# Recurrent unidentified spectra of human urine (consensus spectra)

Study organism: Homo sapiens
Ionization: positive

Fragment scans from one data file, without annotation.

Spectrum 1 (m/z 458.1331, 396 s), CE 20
strong (>30%): 458.134
medium (5-30%): 151.039 233.070 251.081 352.069 397.955
weak (<5%): 256.011 284.985 389.032 417.014

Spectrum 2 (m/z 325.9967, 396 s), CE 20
strong (>30%): 151.039
medium (5-30%): 279.991

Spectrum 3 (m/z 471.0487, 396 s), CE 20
strong (>30%): 315.991 448.033
medium (5-30%): 292.974 295.069 316.975 342.991 358.985 370.984 388.996 447.934

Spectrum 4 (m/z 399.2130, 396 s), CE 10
strong (>30%): 399.213
weak (<5%): 169.134 223.095 339.086 340.023

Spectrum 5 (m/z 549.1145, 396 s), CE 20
strong (>30%): 420.074 489.082
medium (5-30%): 151.039 260.301 273.157 414.049 464.067 483.324 489.484 507.092

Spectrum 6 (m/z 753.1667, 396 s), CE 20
strong (>30%): 396.061
medium (5-30%): 414.071

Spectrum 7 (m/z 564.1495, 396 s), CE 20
strong (>30%): 339.087
medium (5-30%): 295.096 357.097
weak (<5%): 396.061

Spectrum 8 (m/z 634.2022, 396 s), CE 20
strong (>30%): 277.096 396.060 634.202
medium (5-30%): 180.124 264.210 345.056 380.097 501.993 595.350
weak (<5%): 165.212

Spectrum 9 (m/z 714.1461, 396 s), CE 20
strong (>30%): 355.059 489.082
medium (5-30%): 311.069 357.059 414.051 507.092

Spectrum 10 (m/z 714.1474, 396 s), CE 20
strong (>30%): 489.083
medium (5-30%): 414.051 507.094

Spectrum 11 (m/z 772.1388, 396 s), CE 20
strong (>30%): 415.032 448.033
medium (5-30%): 178.225 269.991 270.990 414.034
weak (<5%): 218.041 447.033 610.034

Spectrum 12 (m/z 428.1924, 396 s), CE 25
strong (>30%): 205.123 269.991
medium (5-30%): 166.053 251.981 252.979 270.989
weak (<5%): 141.018 229.122 252.124

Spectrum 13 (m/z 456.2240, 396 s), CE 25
strong (>30%): 58.065
medium (5-30%): 277.096 456.222
weak (<5%): 280.118 299.005 415.017

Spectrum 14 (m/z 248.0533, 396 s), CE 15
strong (>30%): 248.053
weak (<5%): 81.034 171.066 202.087 224.984 225.007 230.139 231.069 231.113

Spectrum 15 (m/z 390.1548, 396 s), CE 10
strong (>30%): 390.155
weak (<5%): 214.122

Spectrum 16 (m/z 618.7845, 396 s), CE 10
strong (>30%): 618.784
weak (<5%): 89.109 101.096 120.148 147.889 261.050 329.223 342.167 459.681 543.403

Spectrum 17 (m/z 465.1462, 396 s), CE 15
strong (>30%): 274.093 292.103
medium (5-30%): 178.227 204.087 219.134 275.096 320.100 384.120 420.061 465.153

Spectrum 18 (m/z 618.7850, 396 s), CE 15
strong (>30%): 618.783
medium (5-30%): 71.040 186.087 218.918 231.192 248.053 286.140 367.758 372.099 437.512

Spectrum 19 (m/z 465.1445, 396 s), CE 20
strong (>30%): 274.092
medium (5-30%): 167.034 178.220 197.045 204.086 219.134 256.082 275.096 292.103 420.060

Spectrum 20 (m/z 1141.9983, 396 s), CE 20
strong (>30%): 189.087
medium (5-30%): 178.226 243.109 257.125 260.125 269.124 286.151 314.146 386.169 514.227

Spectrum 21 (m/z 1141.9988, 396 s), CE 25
strong (>30%): 189.087 243.110
medium (5-30%): 186.088 257.125 286.151 296.136 314.147 368.158 386.167 514.227

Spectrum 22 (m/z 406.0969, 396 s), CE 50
strong (>30%): 158.043
medium (5-30%): 70.065 84.080 85.028 136.061 139.000 159.027 184.059 230.117 274.055

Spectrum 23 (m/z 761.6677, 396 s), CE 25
strong (>30%): 189.087
medium (5-30%): 86.060 243.109
weak (<5%): 186.087 190.090

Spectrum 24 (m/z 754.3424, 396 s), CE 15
strong (>30%): 754.342
medium (5-30%): 178.228 578.062
weak (<5%): 342.160 404.722 521.577 557.127 579.053 581.538 673.513

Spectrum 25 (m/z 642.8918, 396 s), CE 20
strong (>30%): 642.892
medium (5-30%): 70.065 116.070 339.085 354.049 357.060
weak (<5%): 62.076 156.191 278.240 512.987

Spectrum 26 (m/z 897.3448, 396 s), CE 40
strong (>30%): 388.122 493.164
medium (5-30%): 208.059 226.069 241.116 331.112 406.132 444.195 545.760 606.249

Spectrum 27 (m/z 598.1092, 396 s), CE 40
strong (>30%): 227.023 245.034 252.019
medium (5-30%): 141.023 178.229 234.008 263.044 270.029 347.045 422.079

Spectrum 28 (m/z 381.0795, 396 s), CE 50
strong (>30%): 228.091 246.102
medium (5-30%): 56.965 137.060 151.039 178.226 202.111 205.097 210.080 238.987

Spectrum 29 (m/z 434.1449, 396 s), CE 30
strong (>30%): 258.112

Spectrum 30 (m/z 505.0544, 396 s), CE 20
strong (>30%): 417.075
medium (5-30%): 151.039 386.033 402.051 430.022
